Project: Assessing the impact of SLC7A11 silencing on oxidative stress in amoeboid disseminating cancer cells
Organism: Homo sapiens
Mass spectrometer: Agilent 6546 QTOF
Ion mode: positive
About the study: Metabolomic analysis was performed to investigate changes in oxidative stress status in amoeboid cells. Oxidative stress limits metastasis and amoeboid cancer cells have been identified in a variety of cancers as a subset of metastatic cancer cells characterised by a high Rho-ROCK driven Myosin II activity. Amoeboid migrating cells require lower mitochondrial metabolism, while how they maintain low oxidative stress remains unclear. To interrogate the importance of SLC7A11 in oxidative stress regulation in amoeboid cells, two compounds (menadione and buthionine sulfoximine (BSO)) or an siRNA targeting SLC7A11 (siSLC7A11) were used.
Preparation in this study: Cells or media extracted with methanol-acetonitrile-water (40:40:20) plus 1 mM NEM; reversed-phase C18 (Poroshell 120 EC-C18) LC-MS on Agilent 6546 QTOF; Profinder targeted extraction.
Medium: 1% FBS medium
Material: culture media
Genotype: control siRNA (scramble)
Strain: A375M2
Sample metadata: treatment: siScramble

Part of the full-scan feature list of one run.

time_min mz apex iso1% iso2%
7.11 193.105 1.3e4 - -
7.11 158.080 1.1e4 - -
7.11 325.085 7.5e3 - -
7.11 301.075 7.5e3 - -
7.11 593.090 6.5e3 - -
7.12 229.116 1.1e4 - -
7.12 471.021 1.0e4 - -
7.12 541.128 8.4e3 - -
7.12 269.108 6.8e3 - -
7.14 401.164 3.8e4 18 -
7.14 423.145 3.7e4 22 -
7.14 168.062 2.1e4 - -
7.14 158.959 1.6e4 - -
7.14 146.080 1.2e4 - -
7.14 176.970 9.8e3 - -
7.14 104.070 7.2e3 - -
7.16 146.059 1.1e4 - -
7.16 434.067 1.1e4 - -
7.16 311.151 1.1e4 - -
7.16 176.064 7.7e3 - -
7.17 123.078 3.6e4 - -
7.17 317.120 3.5e4 16 -
7.17 124.086 3.5e4 8 -
7.17 601.152 3.1e4 23 15
7.17 109.075 2.7e4 - -
7.17 476.131 2.5e4 - -
7.17 412.861 2.1e4 - -
7.17 623.133 2.0e4 20 25
7.17 251.148 1.8e4 - -
7.17 367.992 1.6e4 - -
7.17 202.923 1.1e4 - -
7.17 418.877 1.0e4 - -
7.17 242.915 9.4e3 - -
7.17 176.080 9.2e3 - -
7.17 472.108 8.8e3 - -
7.17 434.842 7.9e3 - -
7.17 283.066 7.2e3 - -
7.17 656.964 7.0e3 - -
7.17 178.096 6.7e3 - -
7.19 220.933 4.0e4 - -
7.19 370.126 3.1e4 21 -
7.19 403.227 2.8e4 19 -
7.19 216.053 1.8e4 - -
7.19 432.235 1.7e4 - -
7.19 481.002 1.5e4 - -
7.19 354.148 1.0e4 - -
7.19 294.152 8.9e3 - -
7.19 200.075 7.3e3 - -
7.19 494.091 6.9e3 - -
7.19 440.859 6.3e3 - -
7.19 414.151 6.2e3 - -
7.21 289.075 4.4e4 17 -
7.21 465.965 2.0e4 - -
7.21 296.019 1.6e4 - -
7.21 421.096 1.5e4 - -
7.21 487.947 1.1e4 - -
7.21 518.140 8.7e3 - -
7.21 246.126 8.0e3 - -
7.21 465.033 7.3e3 - -
7.21 549.143 6.3e3 - -
7.22 256.164 3.5e4 17 -
7.22 534.106 2.2e4 24 -
7.22 109.004 1.5e4 - -
7.22 396.895 1.4e4 - -
7.22 471.981 1.3e4 - -
7.22 200.119 1.1e4 - -
7.22 527.162 1.0e4 - -
7.22 374.913 1.0e4 - -
7.22 525.084 1.0e4 - -
7.22 493.963 9.6e3 - -
7.22 541.051 8.6e3 - -
7.22 732.049 8.3e3 - -
7.22 663.908 7.4e3 - -
7.22 556.088 7.4e3 47 -
7.22 307.063 6.3e3 - -
7.24 144.101 2.8e4 - -
7.24 155.080 2.7e4 - -
7.24 149.047 2.3e4 - -
7.24 147.014 1.9e4 - -
7.24 128.015 1.6e4 - -
7.24 439.111 1.6e4 24 -
7.24 205.047 1.5e4 - -
7.24 710.069 1.3e4 - -
7.24 443.043 1.2e4 26 23
7.24 490.081 1.1e4 - -
7.24 159.042 1.1e4 - -
7.24 518.130 9.4e3 - -
7.24 304.148 9.3e3 - -
7.24 778.210 8.7e3 - -
7.24 785.154 8.3e3 - -
7.24 185.091 8.1e3 - -
7.24 153.039 7.9e3 - -
7.24 703.124 7.7e3 - -
7.24 290.003 7.4e3 - -
7.24 411.184 6.9e3 - -
7.24 167.020 6.5e3 - -
7.24 641.928 6.1e3 - -
7.26 130.064 4.3e4 13 -
7.26 203.079 2.7e4 - -
7.26 221.090 2.1e4 - -
